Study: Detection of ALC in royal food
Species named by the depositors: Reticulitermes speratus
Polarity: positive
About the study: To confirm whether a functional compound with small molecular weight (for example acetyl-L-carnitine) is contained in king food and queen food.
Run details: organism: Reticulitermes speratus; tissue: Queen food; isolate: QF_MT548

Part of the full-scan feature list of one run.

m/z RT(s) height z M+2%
149.0126 7 4.5e7 1 -
116.9865 7 4.2e7 1 -
125.0394 7 2.8e7 1 -
149.0031 7 1.4e7 - -
182.9028 7 1.4e7 - -
139.0550 7 1.1e7 - -
134.9969 7 6.3e6 - -
393.0832 7 4.8e6 - -
162.9917 7 3.8e6 - -
121.0081 7 3.3e6 - -
153.0705 7 3.2e6 - -
135.0236 7 3.0e6 - -
214.9291 7 2.9e6 - -
427.0760 7 2.1e6 - -
167.0230 7 1.8e6 - -
181.9033 7 1.5e6 - -
209.0603 7 1.5e6 - -
180.9020 7 1.1e6 - -
167.0497 7 9.3e5 - -
219.0543 7 9.0e5 - -
179.9033 7 8.9e5 - -
195.0179 7 8.6e5 - -
102.9709 7 8.1e5 - -
233.0701 7 7.5e5 - -
195.0544 7 6.1e5 - -
153.0054 7 5.8e5 - -
192.9929 7 5.0e5 - -
121.0445 7 4.8e5 - -
399.1084 7 4.5e5 - -
367.0815 7 3.3e5 - -
182.0309 7 3.2e5 - -
365.1061 9 2.7e7 - -
139.0734 9 2.2e7 - -
177.0438 9 1.2e7 1 11
175.0282 9 1.2e7 1 16
177.0075 9 9.8e6 - -
145.0176 9 6.7e6 - -
193.0292 9 3.7e6 - -
213.1467 9 3.0e6 - -
281.0998 9 2.9e6 - -
277.0962 9 2.4e6 - -
115.0372 9 2.4e6 - -
141.0890 9 2.2e6 - -
376.2594 9 2.0e6 1 -
271.1521 9 1.8e6 - -
155.0682 9 1.6e6 - -
235.0494 9 1.6e6 - -
202.1807 9 1.6e6 - -
207.0449 9 1.5e6 - -
165.0342 9 1.2e6 - -
192.1598 9 1.2e6 - -
187.0945 9 1.2e6 - -
193.1439 9 1.2e6 - -
195.0449 9 1.2e6 - -
241.1077 9 1.1e6 - -
264.9615 9 1.0e6 - -
315.1785 9 9.7e5 - -
163.0185 9 9.5e5 - -
227.1257 9 9.3e5 - -
317.1729 9 8.6e5 - -
156.0771 9 8.4e5 - -
181.0655 9 7.3e5 - -
166.0866 9 6.9e5 - -
251.1856 9 6.8e5 - -
249.1831 9 6.7e5 - -
251.1258 9 6.6e5 - -
414.2146 9 6.5e5 - -
245.1365 9 6.5e5 - -
307.1522 9 6.1e5 - -
167.0862 9 6.0e5 - -
156.1387 9 5.9e5 - -
220.9350 9 5.4e5 - -
323.1465 9 5.1e5 - -
209.0701 9 5.1e5 - -
235.0945 9 4.9e5 - -
207.0543 9 4.4e5 - -
353.1578 9 4.4e5 - -
121.0177 9 4.4e5 - -
120.0813 9 4.3e5 - -
167.0685 9 4.2e5 - -
132.1024 9 4.0e5 - -
263.1256 9 4.0e5 - -
226.1807 9 3.9e5 - -
265.1414 9 3.8e5 - -
309.1689 9 3.8e5 - -
409.1628 9 3.7e5 - -
173.0825 9 3.7e5 - -
103.9787 9 3.7e5 - -
196.1314 9 3.7e5 - -
191.0500 9 3.5e5 - -
211.1313 9 3.4e5 - -
325.1983 9 3.3e5 - -
348.9907 9 3.3e5 - -
134.9874 9 3.2e5 - -
199.0949 9 3.1e5 - -
195.1231 9 3.1e5 - -
215.0051 9 2.8e5 - -
215.0169 9 2.7e5 - -
181.1017 9 2.4e5 - -
215.1260 11 1.1e8 1 -
173.0790 11 6.4e7 1 -
204.1236 11 3.1e7 1 -
263.0896 11 1.9e7 1 -
273.1678 11 1.8e7 1 -
217.1051 11 1.7e7 1 -
398.2421 11 1.4e7 1 -
135.0033 11 1.2e7 1 -
167.1048 11 1.1e7 1 -
162.1129 11 7.6e6 1 -
331.1522 11 7.6e6 1 -
157.0840 11 4.5e6 - -
239.1623 11 4.5e6 - -
185.1153 11 3.5e6 - -
184.0286 11 3.4e6 - -
175.0187 11 3.4e6 - -
183.1361 11 3.4e6 - -
201.0440 11 3.4e6 - -
140.0686 11 3.0e6 - -
203.0594 11 2.9e6 - -
188.0922 11 2.9e6 - -
168.9235 11 2.7e6 - -
184.0949 11 2.7e6 - -
186.0442 11 2.4e6 - -
159.0506 11 2.4e6 1 -
319.1521 11 2.3e6 - -
315.1571 11 2.3e6 - -
194.1157 11 2.2e6 - -
231.0998 11 2.2e6 - -
151.0549 11 2.2e6 - -
226.1054 11 2.2e6 - -
129.0528 11 2.1e6 - -
271.1885 11 2.1e6 - -
347.1261 11 2.0e6 - -
195.0997 11 1.8e6 - -
347.1465 11 1.8e6 - -
161.0125 11 1.7e6 - -
449.3486 11 1.7e6 - -
226.1418 11 1.6e6 - -
189.0528 11 1.6e6 - -
158.1543 11 1.5e6 - -
229.1415 11 1.5e6 - -
285.0710 11 1.5e6 - -
259.1522 11 1.5e6 - -
279.0635 11 1.4e6 - -
270.9783 11 1.4e6 - -
182.1908 11 1.3e6 - -
251.0895 11 1.3e6 - -
266.1731 11 1.3e6 - -
209.1152 11 1.3e6 - -
231.1207 11 1.3e6 - -
245.0792 11 1.3e6 - -
261.1313 11 1.2e6 - -
349.1623 11 1.2e6 - -
211.0946 11 1.2e6 - -
142.0353 11 1.1e6 - -
212.1189 11 1.1e6 - -
225.1102 11 1.1e6 - -
151.0967 11 1.1e6 - -
295.1156 11 1.0e6 - -
205.0752 11 9.9e5 - -
195.0633 11 9.9e5 - -
213.1103 11 9.8e5 - -
299.1107 11 9.6e5 - -
269.2091 11 9.2e5 - -
329.1363 11 9.0e5 - -
241.1778 11 8.8e5 - -
333.1679 11 8.8e5 - -
118.1232 11 8.6e5 - -
197.0789 11 8.2e5 - -
237.1464 11 8.2e5 - -
156.0425 11 7.9e5 - -
196.9739 11 7.8e5 - -
116.0712 11 7.6e5 - -
277.1416 11 7.1e5 - -
207.0995 11 7.1e5 - -
223.0944 11 6.6e5 - -
181.0840 11 6.4e5 - -
229.0000 11 6.3e5 - -
165.0706 11 6.2e5 - -
293.1738 11 5.9e5 - -
257.1366 11 5.8e5 - -
265.1051 11 5.7e5 - -
239.0893 11 5.6e5 - -
223.1309 11 5.6e5 - -
172.0949 11 5.4e5 - -
233.0789 11 5.2e5 - -
240.9447 11 5.2e5 - -
269.1364 11 5.1e5 - -
148.0552 11 5.0e5 - -
161.0392 11 4.9e5 - -
307.1159 11 4.8e5 - -
183.0633 11 4.6e5 - -
241.1417 11 4.5e5 - -
190.0296 11 4.5e5 - -
143.0072 11 4.5e5 - -
325.1778 11 4.4e5 - -
410.1817 11 4.4e5 - -
412.8763 11 4.3e5 - -
293.1361 11 4.2e5 - -
265.1800 11 4.0e5 - -
289.1542 11 3.7e5 - -
182.0816 11 3.7e5 - -
335.1259 11 3.6e5 - -
251.1625 11 3.5e5 - -
197.1157 11 3.5e5 - -
335.1475 11 3.5e5 - -
187.0819 11 3.3e5 - -
222.1466 11 3.3e5 - -
198.1858 11 2.8e5 - -
229.0750 11 2.5e5 - -
309.2042 12 1.6e7 1 -
125.9868 12 9.3e6 - -
158.0129 12 7.2e6 - -
277.1800 12 2.7e6 - -
163.0281 12 1.9e6 - -
147.0236 12 1.6e6 - -
301.1414 12 1.5e6 - -
167.0133 12 1.3e6 - -
347.2306 12 1.2e6 - -
134.0396 12 1.1e6 - -
158.0033 12 9.3e5 - -
143.9972 12 9.3e5 - -
200.0009 12 9.3e5 - -
221.0604 12 8.9e5 - -
154.9077 12 8.7e5 - -
125.0239 12 7.0e5 - -
150.1128 12 6.1e5 - -
399.1784 12 5.6e5 - -
220.0602 12 5.5e5 - -
167.0343 12 5.5e5 - -
182.1156 12 5.3e5 - -
223.9293 12 4.7e5 - -
162.0345 12 4.7e5 - -
305.1575 12 4.6e5 - -
239.1262 12 4.2e5 - -
157.1702 12 4.1e5 - -
240.1234 12 4.1e5 - -
193.1317 12 3.9e5 - -
311.1475 12 3.4e5 - -
117.0916 12 3.1e5 - -
159.0634 12 2.9e5 - -
149.0488 12 2.6e5 - -
229.0323 14 2.9e6 - -
182.9855 14 1.8e6 - -
149.0392 14 9.8e5 - -
184.9859 14 9.6e5 - -
161.0298 14 6.8e5 - -
413.2660 14 5.9e5 - -
193.0388 14 5.2e5 - -
297.1702 14 4.6e5 - -
255.1234 14 4.5e5 - -
325.1645 14 3.8e5 - -
244.1910 14 3.2e5 - -
139.0393 14 3.0e5 - -
107.0290 16 4.2e6 - -
162.9917 16 2.3e6 - -
192.9799 16 1.9e6 - -
457.1578 16 8.7e5 - -
111.0239 16 4.5e5 - -
280.9957 16 4.0e5 - -
186.9814 16 3.4e5 - -
195.1020 16 3.3e5 - -
281.1751 16 2.7e5 - -
164.9849 17 2.3e7 - -
132.9586 17 1.2e7 - -
141.9589 17 1.0e7 1 4
173.0291 17 4.9e6 - -
258.1338 17 1.0e6 - -
393.2863 17 1.0e6 - -
144.9949 17 8.3e5 - -
443.0482 17 5.8e5 - -
326.1964 17 3.9e5 - -
282.2791 17 3.5e5 - -
140.9619 17 2.5e5 - -
173.9851 19 1.5e7 1 14
193.0161 19 9.6e6 - -
223.0639 19 8.8e6 - -
191.0005 19 5.1e6 - -
127.9797 19 4.8e6 - -
160.9899 19 4.7e6 - -
202.0165 19 2.3e6 - -
160.0058 19 1.8e6 - -
158.9742 19 1.7e6 - -
130.9879 19 1.1e6 - -
145.9901 19 1.0e6 - -
159.9694 19 9.3e5 - -
177.9808 19 7.7e5 - -
171.9897 19 6.1e5 - -
139.9635 19 4.6e5 - -
172.9881 19 4.2e5 - -
190.0036 19 3.5e5 - -
132.9833 19 3.4e5 - -
163.0055 19 3.4e5 - -
301.9959 19 2.5e5 - -
129.9801 19 2.4e5 - -
188.0372 19 2.1e5 - -
174.9855 19 1.8e5 - -
206.0114 19 1.7e5 - -
164.9849 21 4.4e7 - -
163.9770 21 3.6e6 1 -
308.9362 21 2.5e5 - -
263.0578 21 1.3e5 - -
166.9851 22 1.9e6 - -
128.9642 22 1.7e5 - -
137.9906 22 1.3e5 - -
225.1487 22 1.2e5 - -
211.1331 22 1.0e5 - -
177.9929 24 1.5e5 - -
285.0786 24 1.3e5 - -
217.1589 24 1.2e5 - -
131.0005 26 1.2e5 - -
165.0074 26 1.2e5 - -
193.0161 27 1.2e7 - -
118.9644 27 1.6e5 - -
294.9202 27 1.5e5 - -
236.1729 27 1.4e5 - -
222.0842 27 1.1e5 - -
165.0570 27 8.8e4 - -
147.0291 27 8.3e4 - -
132.9586 29 2.5e7 - -
136.9898 29 6.5e6 - -
164.9885 29 3.4e5 - -
388.1275 29 1.4e5 - -
150.0187 29 1.3e5 - -
170.9780 29 1.3e5 - -
121.1227 29 1.1e5 - -
210.9902 29 9.3e4 - -
173.0291 31 8.8e6 - -
171.1017 31 5.7e5 - -
177.0912 31 1.5e5 - -
220.0035 31 1.3e5 - -
120.9836 31 1.3e5 - -
194.0077 31 1.2e5 - -
197.0065 31 1.2e5 - -
188.9848 31 1.1e5 - -
237.0734 31 1.0e5 - -
199.0056 31 9.6e4 - -
133.0174 31 9.0e4 - -
277.8917 33 1.2e5 - -
239.1280 33 1.1e5 - -
149.0124 34 9.8e6 - -
141.0912 34 6.4e5 - -
118.9775 34 2.5e5 - -
102.9706 34 2.5e5 - -
294.9423 34 1.5e5 - -
336.9672 34 1.1e5 - -
117.1028 34 1.0e5 - -
185.0812 34 9.7e4 - -
205.0159 36 1.6e5 - -
189.0215 36 8.5e4 - -
136.1204 38 1.1e5 - -
317.1048 39 9.8e4 - -
165.0078 41 1.1e5 - -
164.1366 41 9.8e4 - -
164.9848 43 4.6e7 - -
173.0291 44 8.6e6 - -
136.9898 44 5.7e6 - -
152.1152 44 1.0e5 - -
266.9380 44 1.0e5 - -
343.2846 44 1.0e5 - -
149.0124 46 9.6e6 - -
163.0970 48 1.0e5 - -
208.1629 48 1.0e5 - -
520.1386 49 1.3e5 - -
178.0471 49 1.2e5 - -
318.1532 49 1.1e5 - -
173.0290 51 9.0e6 - -
223.0640 53 1.1e7 - -
